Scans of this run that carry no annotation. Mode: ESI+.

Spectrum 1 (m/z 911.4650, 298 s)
mz,intensity
183.1430,1
230.1180,1
244.1343,1
284.1180,1
326.2082,2
344.1813,1
383.2300,1
405.2082,1
428.2199,1
649.3296,1
798.3723,5
799.3815,2
907.5431,1
911.4704,100

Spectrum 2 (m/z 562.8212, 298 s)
mz,intensity
120.0787,29
171.1475,56
199.1066,62
199.1422,26
217.1325,47
227.1015,77
229.1167,37
245.1248,51
342.1799,75
344.1805,85
358.2113,30
427.2680,38
455.2640,100
472.2887,44

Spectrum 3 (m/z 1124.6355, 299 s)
mz,intensity
342.1801,9
344.1822,10
455.2644,11
472.2408,11
583.3245,36
584.3282,12
653.4036,9
781.4628,52
782.4654,22
783.4675,5
926.5007,95
927.5042,48
928.5073,14
1124.6350,100

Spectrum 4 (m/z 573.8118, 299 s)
mz,intensity
171.1491,51
199.1075,24
199.1436,22
217.1338,22
227.1040,27
245.1271,26
342.1812,23
344.1820,32
426.2201,30
426.7175,18
455.2659,32
474.7425,100
475.2440,52
475.7445,20

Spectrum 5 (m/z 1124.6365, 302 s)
mz,intensity
342.1833,11
344.1825,11
455.2647,12
472.2419,10
583.3282,39
584.3279,14
653.4067,9
682.3966,6
781.4647,51
782.4677,22
926.5053,100
927.5093,45
928.5096,13
1124.6449,88

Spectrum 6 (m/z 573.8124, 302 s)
mz,intensity
120.0777,21
171.1476,66
199.1084,31
199.1420,40
217.1310,25
227.1006,24
245.1242,26
342.1774,27
344.1788,24
426.2179,33
426.7177,24
455.2618,27
474.7407,100
475.2412,75

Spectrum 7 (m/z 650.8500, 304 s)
mz,intensity
155.0805,19
173.1259,18
183.1472,13
201.1223,40
213.0858,13
217.1301,10
230.1127,100
231.1130,15
245.1290,10
300.1883,23
337.2206,19
365.2188,22
594.3300,9
609.3368,10

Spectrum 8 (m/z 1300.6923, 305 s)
mz,intensity
337.2244,17
365.2164,19
408.2044,9
463.2601,9
594.3259,100
595.3260,31
596.3295,10
609.3479,19
838.4437,35
839.4421,17
1001.5169,10
1071.5876,14
1072.6090,10
1300.7081,66

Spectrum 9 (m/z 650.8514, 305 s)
mz,intensity
155.0787,22
173.1261,23
183.1499,15
201.1243,44
217.1309,9
230.1131,100
231.1160,11
245.1223,12
261.1290,9
300.1886,15
337.2251,28
365.2158,20
594.3204,19
595.3196,11

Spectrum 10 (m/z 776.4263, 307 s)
mz,intensity
169.1327,11
197.1241,14
230.1139,28
245.1125,100
246.1177,14
296.1963,22
331.1595,20
342.1828,12
455.2712,16
555.3265,11
583.3221,31
626.3511,11
707.4161,14
725.4130,15

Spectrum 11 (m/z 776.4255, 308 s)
mz,intensity
169.1309,12
230.1129,23
245.1119,100
246.1165,13
296.1939,14
342.1801,9
395.2626,11
397.2422,13
455.2654,17
583.3235,34
584.3268,14
707.4089,15
725.4150,18
726.4086,11

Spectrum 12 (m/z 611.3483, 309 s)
mz,intensity
169.1322,14
195.1118,10
197.1294,34
217.1314,8
245.1140,100
246.1176,8
296.1967,27
342.1815,20
395.2668,17
427.2738,9
455.2663,17
555.3264,8
583.3258,16
584.3278,15

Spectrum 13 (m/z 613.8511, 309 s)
mz,intensity
169.1324,26
195.1145,10
197.1291,33
245.1124,100
246.1140,18
296.1936,29
297.1961,10
342.1787,20
395.2617,22
427.2699,13
455.2661,16
555.3300,10
583.3168,15
583.3373,18

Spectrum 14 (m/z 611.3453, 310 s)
mz,intensity
169.1326,27
197.1282,22
198.1288,10
209.0923,10
245.1124,100
246.1139,18
296.1935,24
342.1837,28
395.2648,9
427.2650,9
455.2561,16
492.3230,10
555.3380,8
583.3258,16

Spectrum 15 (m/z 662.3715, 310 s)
mz,intensity
148.0606,10
197.1290,9
199.1080,12
209.0930,8
245.1116,100
297.1875,11
298.1750,21
342.1788,17
397.2434,22
427.2755,8
455.2658,16
496.3063,26
583.3230,29
584.3280,9

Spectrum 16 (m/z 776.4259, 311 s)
mz,intensity
211.1424,13
213.0871,10
229.1486,15
230.1122,23
245.1124,100
331.1650,15
427.2717,15
428.2105,14
429.2206,13
430.2253,16
455.2726,10
583.3265,21
707.4171,13
725.4243,17

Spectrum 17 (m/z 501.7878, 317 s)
mz,intensity
120.0809,17
136.0731,23
155.0791,14
185.1636,45
213.1584,21
217.1312,54
229.1540,100
230.1621,12
233.1274,12
245.1192,14
261.1265,12
286.1743,24
383.2319,24
399.2027,13

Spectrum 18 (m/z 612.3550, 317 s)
mz,intensity
171.1486,77
197.1288,25
199.1067,54
199.1437,100
227.1008,58
229.1178,45
245.1228,61
342.1799,45
344.1777,62
455.2629,67
472.2932,36
555.3276,31
583.3267,71
584.3328,33

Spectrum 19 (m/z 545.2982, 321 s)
mz,intensity
116.0670,21
120.0791,19
136.0771,14
155.0817,23
173.1273,60
183.1496,15
201.1240,66
217.1309,26
229.1533,100
245.1280,18
286.1770,27
300.1889,18
383.2271,27
384.2310,18

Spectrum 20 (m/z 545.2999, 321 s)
mz,intensity
116.0698,21
127.0827,17
136.0730,22
155.0787,37
173.1265,100
201.1215,51
211.1040,25
217.1329,39
229.1551,65
235.1409,21
245.1266,23
286.1713,31
300.1913,23
383.2278,45

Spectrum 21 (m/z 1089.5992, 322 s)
mz,intensity
201.1229,13
229.1545,17
261.1201,14
300.1888,28
376.1869,15
383.2285,100
384.2312,14
560.3040,13
627.3541,67
628.3586,22
707.3853,20
714.3457,13
790.4142,19
1089.6041,62

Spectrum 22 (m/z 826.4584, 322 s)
mz,intensity
199.1078,17
227.1032,38
229.1178,15
230.1108,19
296.1952,19
344.1808,100
455.2632,14
496.3085,12
583.3218,42
584.3187,17
626.3575,20
707.4140,19
725.4229,42
726.4232,19

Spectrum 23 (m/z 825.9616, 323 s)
mz,intensity
199.1069,47
227.1022,48
229.1184,24
230.1155,52
296.2003,24
331.1628,34
344.1803,100
345.1866,30
455.2713,26
583.3226,62
584.3266,30
707.4042,35
725.4224,48
726.4134,27

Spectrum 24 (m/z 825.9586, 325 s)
mz,intensity
169.1307,15
197.1289,31
199.1055,32
227.1002,49
296.2010,25
331.1647,20
344.1820,100
345.1838,20
396.2682,15
455.2662,28
583.3156,64
608.3402,15
707.4157,27
725.4144,36

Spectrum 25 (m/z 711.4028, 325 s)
mz,intensity
199.1066,40
227.1039,47
229.1163,11
245.1262,11
247.1322,14
298.1761,21
342.1781,11
344.1804,100
345.1841,14
397.2475,29
427.2732,13
496.3161,36
583.3276,33
584.3250,17

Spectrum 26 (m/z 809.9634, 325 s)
mz,intensity
197.1262,8
200.1361,7
228.1347,10
229.1528,6
235.1032,6
263.1376,43
308.1990,9
360.1900,100
361.1904,22
362.1953,9
391.2271,6
409.2486,9
537.2943,6
638.3772,5

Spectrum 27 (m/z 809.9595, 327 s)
mz,intensity
200.1405,15
213.0950,8
225.1237,7
263.1356,59
264.1482,7
294.1764,7
308.1972,9
360.1463,14
360.1910,100
361.1936,22
409.2442,9
413.2413,7
638.3546,17
791.4045,7

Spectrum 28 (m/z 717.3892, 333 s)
mz,intensity
169.1314,34
197.1303,15
245.1117,100
246.1146,11
292.1222,13
310.1362,19
342.1777,24
381.2107,42
409.2057,70
410.2081,10
455.2619,17
508.2732,28
583.3203,39
584.3148,11

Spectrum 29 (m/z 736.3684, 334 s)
mz,intensity
169.1345,92
213.1243,55
245.1109,98
337.1809,74
381.2159,88
409.2100,100
559.3087,55
565.8123,45
608.3630,50
614.7961,51
630.3137,77
672.3439,87
713.8743,62
727.8622,52

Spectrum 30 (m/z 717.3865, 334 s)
mz,intensity
169.1317,24
197.1255,13
245.1120,100
246.1151,14
292.1272,13
310.1382,26
342.1787,29
381.2147,29
409.2091,55
410.2154,19
455.2633,28
472.3002,11
508.2794,41
583.3260,42

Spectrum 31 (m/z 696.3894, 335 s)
mz,intensity
120.0822,11
200.1388,50
228.1346,22
245.1135,100
342.1825,18
355.1659,13
395.2620,11
455.2586,22
456.2740,12
472.2926,11
537.3029,14
583.3244,42
584.3330,13
638.3521,26

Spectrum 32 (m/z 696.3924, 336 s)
mz,intensity
120.0792,15
169.1300,16
183.1106,23
197.1243,15
200.1368,76
217.1318,28
228.1271,17
229.1472,15
245.1133,100
246.1166,19
342.1835,26
583.3293,57
584.3219,22
638.3511,18

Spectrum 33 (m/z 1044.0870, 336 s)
mz,intensity
245.1123,100
246.1140,9
342.1822,7
355.1609,6
373.1717,6
455.2634,5
555.3414,4
583.3257,34
584.3242,9
827.4338,32
828.4371,14
829.4422,5
1032.6287,5
1033.6211,5

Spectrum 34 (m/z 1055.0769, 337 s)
mz,intensity
200.1324,18
228.1347,22
245.1122,100
246.1159,22
373.1709,17
583.3235,28
584.3372,16
819.4539,16
827.4202,43
941.0143,47
941.5040,80
942.0051,31
942.5118,17
1055.0875,20

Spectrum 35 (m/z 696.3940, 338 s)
mz,intensity
120.0808,11
181.0960,10
195.1109,12
200.1384,48
217.1330,15
245.1131,100
246.1133,9
342.1845,17
343.1820,11
427.2659,9
455.2641,11
583.3294,13
584.3309,8
638.3418,9

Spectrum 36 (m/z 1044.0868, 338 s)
mz,intensity
148.0602,5
245.1122,100
246.1146,13
342.1848,6
373.1707,5
455.2660,8
583.3282,33
584.3301,14
638.3608,7
827.4347,35
828.4345,17
865.4734,5
1032.5934,6
1033.6052,6

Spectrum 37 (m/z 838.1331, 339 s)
mz,intensity
197.1261,7
226.1144,10
245.1121,100
246.1140,10
340.1578,16
342.1779,12
427.2594,8
453.2465,16
455.2649,14
583.3280,33
584.3222,11
638.3402,9
653.3591,22
827.4290,11

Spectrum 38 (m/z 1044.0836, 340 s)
mz,intensity
148.0569,6
245.1123,100
308.2037,6
342.1823,10
455.2624,7
472.2904,6
583.3192,29
584.3244,13
638.3593,5
639.3522,6
827.4316,35
828.4312,24
829.4303,7
1032.6111,8

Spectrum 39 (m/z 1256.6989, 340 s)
mz,intensity
245.1121,88
340.1557,10
373.1706,13
453.2422,14
455.2639,11
583.3268,55
584.3267,13
635.3465,15
636.3536,14
653.3625,54
654.3627,14
827.4253,100
828.4348,44
926.4808,12

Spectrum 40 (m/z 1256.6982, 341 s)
mz,intensity
245.1128,72
246.1146,13
340.1646,13
342.1811,14
373.1653,12
453.2493,10
583.3205,39
584.3273,17
635.3497,11
653.3582,41
654.3596,21
827.4330,100
828.4297,46
829.4254,15

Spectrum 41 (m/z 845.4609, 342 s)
mz,intensity
198.1252,14
226.1154,19
245.1133,100
246.1115,18
340.1596,26
453.2364,22
455.2687,15
545.8253,11
583.3304,28
584.3188,12
635.3550,14
638.3547,15
827.4178,21
843.4037,45

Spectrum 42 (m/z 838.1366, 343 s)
mz,intensity
173.1264,8
245.1119,100
246.1151,13
340.1583,17
453.2455,15
455.2657,15
537.3013,11
583.3229,30
584.3195,10
638.3443,18
653.3571,17
654.3638,9
821.4180,8
827.4376,15

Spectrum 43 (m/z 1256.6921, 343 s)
mz,intensity
245.1130,95
342.1859,17
453.2389,14
455.2687,20
472.2855,18
583.3188,70
584.3152,16
635.3487,16
638.3550,14
653.3704,59
654.3599,14
827.4322,100
828.4360,53
829.4299,18

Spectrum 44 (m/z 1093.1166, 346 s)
mz,intensity
227.1024,19
229.1151,10
344.1803,100
345.1847,21
455.2533,10
472.2419,12
583.3212,34
584.3321,7
638.3578,9
865.4575,7
926.5042,42
927.4982,32
1025.5491,7
1032.5922,7

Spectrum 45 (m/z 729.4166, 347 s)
mz,intensity
199.1087,28
200.1374,69
227.1015,36
228.1326,27
229.1164,19
245.1269,18
342.1816,40
344.1824,100
345.1832,16
455.2679,26
472.2861,20
583.3223,62
620.3447,18
638.3550,30

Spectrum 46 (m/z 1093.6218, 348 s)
mz,intensity
199.1091,6
227.1017,29
344.1813,100
345.1834,20
454.2243,6
455.2639,9
472.2439,8
583.3261,21
584.3282,12
865.4825,7
926.4993,46
927.5040,21
928.5081,9
1032.6141,9

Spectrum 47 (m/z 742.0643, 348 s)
mz,intensity
141.1012,17
183.1116,12
183.1470,30
200.1395,100
227.1043,15
228.1412,11
296.2028,13
344.1872,12
474.7521,11
666.0169,35
666.3560,79
666.6990,27
667.0284,18
667.3530,11

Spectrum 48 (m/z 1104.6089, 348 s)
mz,intensity
200.1419,19
227.1011,16
228.1347,21
344.1819,100
345.1912,20
583.3223,22
584.3365,12
926.5143,32
927.5142,25
990.5470,45
991.0571,41
991.5499,31
992.0533,15
1104.5974,29

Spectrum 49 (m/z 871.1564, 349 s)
mz,intensity
199.1071,23
226.1186,14
227.1030,43
229.1164,16
340.1596,22
342.1829,19
344.1818,100
345.1853,17
453.2466,23
455.2617,16
583.3242,44
584.3275,20
638.3494,13
653.3633,28

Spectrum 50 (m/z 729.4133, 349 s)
mz,intensity
197.1266,20
199.1082,30
200.1392,73
217.1333,21
227.1006,33
228.1344,23
229.1251,27
342.1853,30
344.1800,100
427.2688,23
455.2688,33
583.3282,56
584.3235,30
638.3555,24

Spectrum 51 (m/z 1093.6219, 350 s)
mz,intensity
199.1077,7
227.1026,25
342.1806,6
344.1805,100
345.1846,17
472.2484,7
472.2900,6
583.3261,21
584.3207,6
638.3431,9
865.4764,8
926.5008,43
927.4993,21
928.5046,7

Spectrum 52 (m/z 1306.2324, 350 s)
mz,intensity
227.1016,15
344.1826,99
345.1889,15
453.2445,10
472.2390,17
583.3256,26
584.3297,16
636.3392,13
653.3636,41
654.3613,14
926.4993,100
927.5095,56
928.5116,12
1032.6104,13

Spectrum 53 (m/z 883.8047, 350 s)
mz,intensity
173.1305,21
226.1174,77
227.1007,31
340.1619,81
341.1596,17
344.1805,100
425.2444,26
453.2451,53
454.2378,16
653.3518,19
816.7754,22
817.1040,48
817.4379,33
817.7580,22

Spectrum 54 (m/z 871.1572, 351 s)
mz,intensity
197.1278,13
199.1068,25
226.1200,16
227.1015,43
340.1619,21
342.1788,19
344.1799,100
345.1833,17
453.2438,28
455.2641,21
583.3231,56
584.3257,16
638.3480,15
653.3592,27

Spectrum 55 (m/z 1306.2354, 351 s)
mz,intensity
227.1014,18
340.1592,11
344.1821,100
345.1829,20
453.2438,11
455.2684,15
472.2411,17
583.3245,36
584.3287,14
653.3592,43
654.3623,11
926.4936,81
927.4921,45
928.4985,17

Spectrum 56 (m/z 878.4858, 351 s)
mz,intensity
199.1062,28
227.1021,32
340.1585,25
344.1794,100
345.1785,16
453.2461,21
455.2668,15
537.3108,12
583.3246,32
584.3174,12
636.3380,12
638.3461,12
653.3565,20
654.3627,17

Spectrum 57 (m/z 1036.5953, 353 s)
mz,intensity
227.1042,24
247.1295,7
342.1845,8
344.1811,100
345.1761,22
455.2620,14
472.2426,11
555.3105,9
583.3191,28
584.3156,11
638.3481,8
926.4875,36
927.4880,21
928.4838,8

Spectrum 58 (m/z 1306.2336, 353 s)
mz,intensity
227.0975,23
228.1097,12
344.1780,100
345.1820,17
453.2367,17
454.2402,20
472.2486,26
583.3240,22
636.3336,12
637.3482,12
653.3671,25
654.3542,11
926.5005,66
927.4927,37

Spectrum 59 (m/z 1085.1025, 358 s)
mz,intensity
227.1026,23
337.2189,25
344.1788,100
365.2165,21
409.2477,14
472.2151,14
583.3262,37
584.3279,23
638.3486,26
926.4885,46
927.4912,23
1032.6036,22
1033.6251,14
1083.5504,71

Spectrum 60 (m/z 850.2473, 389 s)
mz,intensity
223.0648,26
281.0479,13
285.0079,28
299.0652,26
355.0688,100
356.0663,33
357.0666,21
359.0291,28
371.0984,29
372.1118,14
373.0942,10
429.0852,26
445.1203,16
446.1218,10

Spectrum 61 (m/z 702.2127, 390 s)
mz,intensity
223.0636,49
225.0445,13
266.9966,16
281.0487,23
285.0088,30
299.0616,57
300.0611,16
341.0125,24
355.0679,100
356.0672,39
357.0662,20
359.0240,40
371.0992,21
429.0876,23

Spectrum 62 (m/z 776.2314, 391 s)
mz,intensity
223.0628,32
281.0491,21
285.0083,23
297.0827,12
299.0602,46
341.0169,14
355.0689,100
356.0670,31
357.0642,23
359.0258,24
371.1030,33
372.1063,13
429.0871,27
430.0881,13

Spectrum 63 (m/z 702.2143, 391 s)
mz,intensity
223.0628,37
225.0426,16
266.9977,18
281.0515,22
285.0085,26
299.0616,33
300.0616,14
341.0190,25
355.0703,100
356.0710,26
357.0695,15
359.0319,27
371.0994,17
429.0880,25

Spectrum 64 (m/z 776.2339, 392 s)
mz,intensity
223.0622,40
225.0400,21
281.0524,17
285.0104,25
299.0592,41
300.0600,14
341.0166,19
355.0695,100
356.0691,41
357.0669,21
359.0287,35
371.1010,33
429.0872,29
445.1233,18

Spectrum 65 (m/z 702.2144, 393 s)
mz,intensity
223.0635,49
266.9973,22
281.0507,15
285.0086,37
299.0614,47
341.0156,29
355.0698,100
356.0707,22
357.0663,20
359.0254,27
360.0255,18
371.1040,25
372.1009,14
429.0854,23

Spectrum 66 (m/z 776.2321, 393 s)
mz,intensity
223.0638,27
285.0072,20
299.0601,56
300.0627,12
341.0183,15
355.0711,100
356.0708,26
357.0678,13
359.0300,25
360.0271,12
371.1009,31
429.0899,23
430.0891,14
445.1196,17

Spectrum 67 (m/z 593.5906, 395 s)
mz,intensity
133.0865,5
149.0141,4
199.1850,4
282.2787,5
299.0566,4
309.2953,5
309.3278,38
309.8810,4
310.3060,100
311.3115,36
327.3337,21
367.1631,4
407.2333,4
574.5271,5

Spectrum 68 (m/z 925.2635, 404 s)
mz,intensity
167.0550,11
223.0627,17
281.0536,12
285.0128,11
299.0650,29
341.0147,13
355.0719,100
356.0727,37
359.0246,25
371.1053,43
372.1073,13
429.0937,25
430.0894,18
431.0829,17

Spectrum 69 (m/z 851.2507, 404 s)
mz,intensity
223.0589,15
266.9998,18
282.0511,13
285.0126,13
300.0633,16
341.0266,13
355.0724,100
356.0762,23
357.0791,14
359.0285,10
371.1018,18
429.0920,17
430.1035,9
445.1210,18

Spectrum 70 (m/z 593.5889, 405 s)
mz,intensity
138.0575,2
282.2822,5
286.2452,2
304.1695,2
309.3297,17
310.3124,100
311.3181,21
327.3359,23
328.3453,9
338.3424,3
355.0586,3
363.1789,2
410.2613,2
535.3882,2

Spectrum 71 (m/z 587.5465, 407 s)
mz,intensity
126.0984,4
186.9575,4
267.9409,4
329.1544,3
403.0690,4
415.2422,3
476.0079,5
508.1554,3
555.2681,4
558.0161,11
558.0678,3
569.2687,3
587.5550,100

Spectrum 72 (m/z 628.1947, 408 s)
mz,intensity
223.0610,44
224.0631,12
225.0407,28
266.9972,28
281.0500,20
285.0078,29
297.0823,10
299.0588,34
341.0164,16
355.0690,100
356.0697,40
357.0669,14
359.0281,17
371.1015,18

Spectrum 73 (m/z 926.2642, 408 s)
mz,intensity
223.0601,19
281.0498,20
299.0591,20
341.0195,17
355.0697,100
356.0682,35
357.0687,20
359.0267,37
371.1013,39
372.1039,20
373.0955,15
429.0886,29
430.0876,15
445.1193,17

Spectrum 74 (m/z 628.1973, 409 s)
mz,intensity
223.0622,49
225.0418,27
266.9964,19
281.0525,20
285.0059,29
299.0596,38
300.0584,11
341.0170,15
355.0677,100
356.0684,34
357.0658,16
359.0241,20
371.0974,19
429.0858,11

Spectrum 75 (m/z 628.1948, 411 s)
mz,intensity
223.0634,62
225.0443,25
267.0014,32
281.0476,29
285.0094,37
286.0073,13
299.0653,32
300.0660,17
355.0721,100
356.0746,32
357.0751,16
359.0220,12
371.1071,14
429.0801,13

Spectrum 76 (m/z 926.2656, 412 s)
mz,intensity
223.0615,19
285.0040,24
299.0599,34
341.0202,25
355.0685,100
356.0727,48
357.0646,37
359.0272,36
361.0260,17
371.1009,55
429.0923,52
430.0881,17
431.0905,18
445.1231,20

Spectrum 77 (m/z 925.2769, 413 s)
mz,intensity
223.0641,12
281.0532,15
297.0859,12
299.0645,25
300.0634,16
341.0183,23
355.0717,100
356.0738,36
357.0653,18
359.0275,31
371.1004,45
373.0946,16
429.0906,43
445.1188,27

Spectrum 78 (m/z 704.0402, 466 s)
mz,intensity
133.9839,5
152.0568,5
345.0168,5
350.9794,5
375.9686,5
379.0924,5
388.8501,5
579.3502,5
594.3684,5
622.0743,6
623.0544,5
644.0084,100
645.0220,14
672.4329,7

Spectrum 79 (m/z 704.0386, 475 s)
mz,intensity
162.0556,7
247.0147,6
364.9365,6
386.9459,10
487.9666,6
582.0269,9
601.9749,6
602.0317,10
624.7540,9
644.0114,100
645.0382,12
665.9733,6

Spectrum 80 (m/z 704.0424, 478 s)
mz,intensity
167.0247,6
176.0583,10
246.9497,6
328.8920,6
356.8933,8
364.0301,6
509.0144,5
535.1660,5
644.0115,100
644.9991,12

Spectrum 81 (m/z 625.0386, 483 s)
mz,intensity
393.9680,4
455.9870,3
475.9949,3
477.9897,5
540.0071,12
541.0103,3
558.0151,5
622.0305,100
623.0329,31

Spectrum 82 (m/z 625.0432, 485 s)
mz,intensity
331.9581,2
393.9712,3
413.9826,2
455.9838,3
476.0044,3
477.9926,5
540.0054,12
541.0092,4
558.0156,4
622.0287,100
623.0300,36

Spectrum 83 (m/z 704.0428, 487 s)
mz,intensity
227.9971,6
293.8543,10
350.8980,7
380.9694,5
382.8345,6
479.2177,6
480.9274,5
519.1462,5
567.3523,5
602.0213,9
622.0562,6
644.0131,100
645.0156,16
698.0135,7

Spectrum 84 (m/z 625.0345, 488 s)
mz,intensity
393.9700,3
413.9746,2
455.9832,2
475.9901,2
477.9897,5
540.0055,12
541.0070,3
558.0164,3
622.0288,100
623.0323,32

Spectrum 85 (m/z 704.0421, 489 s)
mz,intensity
460.9310,4
602.0245,21
603.0190,5
644.0148,100
644.0832,5
645.0061,33
645.1213,6
646.0264,8
700.4503,5

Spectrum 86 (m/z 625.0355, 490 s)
mz,intensity
393.9684,4
413.9752,2
455.9861,3
475.9903,3
477.9885,4
540.0057,12
541.0070,2
558.0150,4
622.0274,100
623.0300,35

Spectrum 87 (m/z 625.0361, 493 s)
mz,intensity
393.9692,3
455.9875,2
475.9961,2
477.9887,5
540.0049,12
541.0119,3
558.0197,5
622.0295,100
623.0315,31

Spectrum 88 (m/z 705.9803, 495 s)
mz,intensity
278.3119,6
314.9616,5
386.7701,5
419.9931,7
534.7717,4
602.0169,11
621.9620,5
622.0191,11
643.8887,8
644.0121,100
645.0159,22
690.0070,5
705.9856,19

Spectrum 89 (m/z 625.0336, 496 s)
mz,intensity
393.9689,3
455.9794,2
475.9876,3
477.9825,5
540.0027,12
541.0083,3
558.0134,4
622.0274,100
623.0309,31

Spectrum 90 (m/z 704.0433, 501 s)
mz,intensity
116.0273,5
292.9409,5
387.9386,5
396.0448,6
474.7999,7
513.8338,6
570.9119,5
602.0161,8
622.0281,8
644.0110,100
644.9294,6
645.0112,25
645.9897,8
685.9816,6

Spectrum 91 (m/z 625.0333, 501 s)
mz,intensity
393.9698,4
413.9767,2
455.9863,3
475.9937,3
477.9899,6
540.0052,13
541.0083,3
558.0154,4
622.0263,100
623.0293,33

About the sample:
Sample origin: Staphylococcus aureus
Instrument: impact
Study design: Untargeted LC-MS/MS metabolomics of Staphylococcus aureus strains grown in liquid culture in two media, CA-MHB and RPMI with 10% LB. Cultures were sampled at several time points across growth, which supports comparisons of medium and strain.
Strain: D592
Method: positive polarity, MS2
Time: 3.00 h
Medium: RPMI + 10% LB
Data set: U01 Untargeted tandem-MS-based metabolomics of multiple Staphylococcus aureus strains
